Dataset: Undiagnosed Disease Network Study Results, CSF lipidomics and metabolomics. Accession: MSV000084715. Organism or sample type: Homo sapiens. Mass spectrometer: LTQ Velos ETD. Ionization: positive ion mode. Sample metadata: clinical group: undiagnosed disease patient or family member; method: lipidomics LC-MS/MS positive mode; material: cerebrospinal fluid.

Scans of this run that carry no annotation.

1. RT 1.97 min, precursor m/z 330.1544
- 125.064 (5%)
- 145.138 (5%)
- 146.065 (5%)
- 183.122 (4%)
- 185.991 (35%)
- 197.096 (5%)
- 207.074 (100%)
- 244.950 (11%)
- 253.080 (4%)
- 258.054 (10%)
- 269.170 (14%)
- 270.149 (5%)
- 271.315 (6%)
- 272.336 (8%)
- 284.303 (7%)
- 287.842 (5%)
- 289.109 (6%)
- 294.227 (4%)
- 295.169 (15%)
- 297.263 (4%)
- 312.065 (17%)
- 313.174 (14%)

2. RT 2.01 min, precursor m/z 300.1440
- 85.085 (5%)
- 106.111 (3%)
- 128.034 (3%)
- 146.171 (3%)
- 152.008 (2%)
- 153.120 (8%)
- 169.045 (2%)
- 171.127 (3%)
- 182.094 (4%)
- 200.166 (2%)
- 212.240 (5%)
- 215.026 (5%)
- 225.156 (5%)
- 228.090 (4%)
- 236.938 (8%)
- 241.133 (19%)
- 265.278 (3%)
- 270.310 (3%)
- 271.267 (2%)
- 282.238 (100%)
- 283.095 (79%)
- 291.179 (6%)

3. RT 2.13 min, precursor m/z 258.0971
- 99.011 (47%)
- 123.028 (7%)
- 138.017 (5%)
- 168.137 (9%)
- 169.050 (3%)
- 169.908 (3%)
- 177.990 (4%)
- 178.806 (7%)
- 185.978 (5%)
- 189.221 (10%)
- 195.207 (4%)
- 198.088 (16%)
- 199.251 (4%)
- 212.251 (4%)
- 213.031 (18%)
- 217.998 (3%)
- 223.020 (10%)
- 224.022 (3%)
- 228.229 (4%)
- 229.938 (5%)
- 240.140 (57%)
- 241.199 (100%)

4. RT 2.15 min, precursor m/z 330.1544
- 124.075 (4%)
- 128.034 (5%)
- 150.971 (4%)
- 164.949 (4%)
- 169.140 (6%)
- 186.145 (26%)
- 187.172 (5%)
- 196.116 (4%)
- 207.093 (91%)
- 256.148 (7%)
- 267.151 (5%)
- 269.293 (7%)
- 270.146 (6%)
- 272.271 (14%)
- 284.326 (7%)
- 294.903 (9%)
- 295.711 (5%)
- 298.046 (7%)
- 312.189 (39%)
- 313.170 (56%)
- 315.358 (8%)
- 330.155 (100%)

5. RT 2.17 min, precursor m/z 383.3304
- 95.045 (5%)
- 123.114 (8%)
- 136.979 (4%)
- 157.106 (9%)
- 163.126 (9%)
- 237.264 (5%)
- 245.105 (5%)
- 252.192 (11%)
- 253.105 (6%)
- 271.164 (4%)
- 278.344 (4%)
- 284.897 (100%)
- 285.894 (4%)
- 296.992 (4%)
- 309.252 (5%)
- 323.185 (11%)
- 325.214 (4%)
- 337.180 (8%)
- 340.125 (4%)
- 351.195 (4%)
- 365.119 (71%)
- 366.205 (18%)

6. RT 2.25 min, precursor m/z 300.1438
- 106.007 (4%)
- 168.129 (12%)
- 171.130 (4%)
- 197.241 (4%)
- 198.249 (4%)
- 200.121 (4%)
- 235.929 (9%)
- 238.219 (9%)
- 240.222 (12%)
- 241.186 (4%)
- 252.941 (7%)
- 254.165 (24%)
- 255.182 (10%)
- 256.237 (6%)
- 257.090 (26%)
- 265.190 (9%)
- 267.107 (6%)
- 268.184 (24%)
- 272.131 (12%)
- 281.262 (7%)
- 282.159 (100%)
- 283.149 (86%)

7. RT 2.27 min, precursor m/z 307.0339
- 126.962 (30%)
- 151.009 (5%)
- 167.000 (2%)
- 180.976 (100%)
- 192.009 (1%)
- 193.081 (1%)
- 194.984 (13%)
- 209.205 (2%)
- 220.160 (5%)
- 238.055 (14%)
- 247.192 (2%)
- 249.028 (2%)
- 261.154 (2%)
- 271.177 (1%)
- 275.104 (3%)
- 276.999 (2%)
- 289.088 (17%)
- 290.147 (2%)

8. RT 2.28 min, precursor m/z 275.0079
- 109.034 (6%)
- 112.990 (21%)
- 135.132 (4%)
- 142.958 (5%)
- 155.120 (10%)
- 159.156 (25%)
- 163.039 (22%)
- 167.032 (7%)
- 177.083 (32%)
- 191.156 (9%)
- 199.071 (9%)
- 214.172 (11%)
- 215.168 (11%)
- 228.187 (14%)
- 229.210 (26%)
- 231.130 (8%)
- 232.199 (7%)
- 240.218 (5%)
- 243.280 (18%)
- 247.142 (10%)
- 257.114 (100%)
- 258.142 (16%)

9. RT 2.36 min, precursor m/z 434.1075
- 113.994 (68%)
- 321.059 (100%)
- 416.222 (11%)
- 417.229 (6%)

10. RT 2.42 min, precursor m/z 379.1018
- 151.044 (2%)
- 164.100 (4%)
- 169.002 (2%)
- 214.152 (11%)
- 215.058 (26%)
- 238.051 (7%)
- 289.267 (2%)
- 299.103 (3%)
- 306.135 (2%)
- 311.013 (3%)
- 316.285 (4%)
- 317.276 (3%)
- 320.093 (4%)
- 321.044 (100%)
- 321.995 (4%)
- 333.067 (5%)
- 336.244 (3%)
- 343.216 (4%)
- 360.309 (4%)
- 361.277 (16%)
- 362.218 (10%)
- 371.307 (3%)

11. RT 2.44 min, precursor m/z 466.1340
- 114.066 (100%)
- 127.015 (16%)
- 179.046 (3%)
- 197.057 (8%)
- 227.068 (51%)
- 337.023 (1%)
- 353.076 (7%)
- 393.086 (7%)

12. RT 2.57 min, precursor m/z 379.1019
- 162.923 (8%)
- 166.136 (9%)
- 177.028 (8%)
- 191.070 (5%)
- 214.062 (11%)
- 233.042 (7%)
- 237.177 (6%)
- 239.073 (5%)
- 250.050 (6%)
- 260.968 (4%)
- 277.190 (8%)
- 291.197 (9%)
- 297.257 (11%)
- 303.070 (6%)
- 304.219 (11%)
- 315.179 (6%)
- 319.358 (13%)
- 321.104 (100%)
- 336.258 (5%)
- 361.251 (16%)
- 362.232 (12%)
- 371.273 (5%)

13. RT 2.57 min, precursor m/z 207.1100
- 120.992 (16%)
- 123.028 (20%)
- 125.111 (8%)
- 131.163 (13%)
- 131.965 (16%)
- 133.094 (28%)
- 135.933 (4%)
- 143.107 (5%)
- 145.978 (18%)
- 147.058 (16%)
- 148.149 (6%)
- 149.124 (23%)
- 151.085 (17%)
- 155.040 (3%)
- 163.167 (12%)
- 165.126 (100%)
- 176.125 (12%)
- 188.018 (4%)
- 189.138 (45%)
- 190.186 (4%)

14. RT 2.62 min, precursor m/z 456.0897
- 135.937 (15%)
- 254.013 (5%)
- 292.990 (1%)
- 343.011 (100%)
- 374.059 (12%)
- 380.267 (1%)

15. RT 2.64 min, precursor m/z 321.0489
- 113.000 (2%)
- 127.015 (7%)
- 165.031 (13%)
- 169.046 (3%)
- 179.047 (3%)
- 195.041 (100%)
- 209.057 (2%)
- 238.078 (34%)
- 252.094 (4%)
- 321.049 (47%)

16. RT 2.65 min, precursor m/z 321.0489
- 126.962 (2%)
- 141.012 (2%)
- 165.124 (4%)
- 177.000 (1%)
- 179.005 (2%)
- 194.991 (100%)
- 233.192 (2%)
- 238.050 (26%)
- 238.964 (2%)
- 252.158 (11%)
- 261.127 (1%)
- 289.073 (4%)
- 303.238 (3%)

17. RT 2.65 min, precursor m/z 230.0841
- 121.131 (1%)
- 137.943 (1%)
- 150.974 (64%)
- 151.870 (4%)
- 166.054 (38%)
- 167.054 (90%)
- 168.105 (2%)
- 172.186 (1%)
- 186.147 (3%)
- 187.007 (3%)
- 197.132 (1%)
- 198.046 (2%)
- 212.019 (100%)
- 212.975 (12%)
- 216.241 (1%)

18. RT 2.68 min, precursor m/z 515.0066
- 104.992 (35%)
- 186.995 (100%)
- 268.919 (2%)
- 268.998 (50%)

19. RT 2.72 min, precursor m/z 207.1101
- 121.043 (73%)
- 131.008 (84%)
- 133.138 (5%)
- 142.128 (9%)
- 151.087 (6%)
- 161.046 (7%)
- 165.092 (89%)
- 187.985 (9%)
- 189.039 (100%)
- 190.061 (6%)

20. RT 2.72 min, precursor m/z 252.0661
- 117.079 (18%)
- 118.080 (13%)
- 123.008 (6%)
- 129.133 (5%)
- 163.202 (10%)
- 169.838 (35%)
- 179.067 (4%)
- 180.103 (12%)
- 189.140 (76%)
- 190.114 (19%)
- 192.143 (8%)
- 193.174 (100%)
- 194.110 (14%)
- 207.078 (42%)
- 210.265 (6%)
- 211.007 (9%)
- 216.017 (32%)
- 217.134 (4%)
- 219.950 (12%)
- 232.274 (4%)
- 234.263 (32%)
- 235.098 (82%)

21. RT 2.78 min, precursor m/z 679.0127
- 104.992 (12%)
- 128.953 (2%)
- 186.995 (49%)
- 268.918 (5%)
- 268.998 (100%)
- 350.918 (8%)
- 351.002 (1%)

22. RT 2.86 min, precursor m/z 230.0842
- 85.071 (4%)
- 86.007 (2%)
- 150.089 (4%)
- 151.056 (100%)
- 151.950 (6%)
- 155.060 (3%)
- 166.034 (39%)
- 167.133 (59%)
- 171.981 (2%)
- 187.164 (3%)
- 198.140 (6%)
- 212.126 (48%)
- 213.187 (2%)

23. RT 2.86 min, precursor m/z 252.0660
- 59.035 (10%)
- 85.037 (7%)
- 116.995 (39%)
- 118.133 (17%)
- 156.188 (4%)
- 170.073 (5%)
- 174.207 (11%)
- 176.093 (32%)
- 178.178 (6%)
- 186.190 (8%)
- 189.241 (7%)
- 192.169 (4%)
- 193.217 (22%)
- 194.147 (7%)
- 195.106 (5%)
- 207.255 (9%)
- 209.882 (7%)
- 216.070 (100%)
- 220.115 (4%)
- 222.220 (15%)
- 234.174 (48%)
- 235.094 (33%)

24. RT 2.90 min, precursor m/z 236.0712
- 89.020 (2%)
- 104.028 (46%)
- 149.190 (2%)
- 158.990 (3%)
- 162.093 (2%)
- 171.072 (7%)
- 173.028 (100%)
- 174.011 (18%)
- 176.135 (3%)
- 178.021 (3%)
- 179.090 (2%)
- 180.158 (3%)
- 190.050 (3%)
- 190.888 (4%)
- 191.973 (5%)
- 204.095 (8%)
- 206.040 (2%)
- 207.994 (2%)
- 213.107 (2%)
- 217.146 (6%)
- 218.198 (18%)
- 219.186 (7%)

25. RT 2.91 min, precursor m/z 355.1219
- 123.134 (1%)
- 149.139 (4%)
- 208.186 (1%)
- 209.082 (2%)
- 223.106 (4%)
- 267.215 (1%)
- 281.263 (2%)
- 282.192 (1%)
- 295.280 (3%)
- 296.177 (98%)
- 297.173 (100%)
- 298.212 (5%)
- 299.291 (2%)
- 309.301 (2%)
- 313.247 (2%)
- 323.277 (4%)
- 325.104 (1%)
- 328.222 (5%)
- 337.199 (6%)
- 341.299 (1%)

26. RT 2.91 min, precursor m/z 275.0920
- 113.059 (1%)
- 125.057 (100%)
- 128.953 (11%)
- 143.068 (16%)
- 173.024 (25%)
- 173.095 (1%)
- 201.091 (3%)
- 215.118 (2%)
- 219.087 (5%)
- 233.117 (1%)
- 234.918 (1%)
- 243.114 (1%)
- 275.092 (10%)

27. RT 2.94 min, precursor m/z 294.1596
- 98.990 (6%)
- 101.001 (11%)
- 152.019 (6%)
- 169.972 (12%)
- 174.024 (6%)
- 184.057 (16%)
- 191.984 (6%)
- 204.944 (6%)
- 210.176 (7%)
- 212.057 (100%)
- 219.074 (7%)
- 231.098 (7%)
- 234.104 (13%)
- 235.279 (11%)
- 240.981 (6%)
- 248.182 (6%)
- 257.125 (6%)
- 258.146 (16%)
- 262.139 (23%)
- 264.012 (25%)
- 276.148 (36%)
- 276.983 (25%)

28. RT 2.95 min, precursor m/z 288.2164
- 84.981 (29%)
- 103.076 (1%)
- 112.926 (7%)
- 118.126 (2%)
- 127.085 (8%)
- 130.978 (1%)
- 143.992 (1%)
- 147.024 (4%)
- 158.992 (9%)
- 165.005 (2%)
- 177.109 (2%)
- 188.045 (1%)
- 196.004 (1%)
- 220.032 (25%)
- 229.070 (100%)
- 230.060 (5%)
- 252.158 (1%)
- 253.172 (2%)
- 256.153 (2%)
- 270.162 (5%)
- 271.139 (3%)

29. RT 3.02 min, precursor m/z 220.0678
- 108.142 (3%)
- 109.062 (11%)
- 122.088 (13%)
- 123.011 (17%)
- 137.179 (5%)
- 142.996 (23%)
- 144.951 (4%)
- 149.194 (3%)
- 160.001 (37%)
- 162.202 (13%)
- 163.108 (2%)
- 177.015 (2%)
- 178.127 (36%)
- 183.008 (8%)
- 188.022 (8%)
- 189.020 (16%)
- 190.182 (7%)
- 192.134 (63%)
- 193.114 (20%)
- 201.023 (16%)
- 201.950 (100%)
- 203.088 (58%)

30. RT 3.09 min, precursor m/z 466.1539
- 121.088 (2%)
- 149.071 (30%)
- 149.083 (8%)
- 162.079 (6%)
- 267.136 (2%)
- 279.136 (2%)
- 282.123 (32%)
- 296.139 (1%)
- 297.147 (70%)
- 298.154 (100%)
- 393.086 (5%)
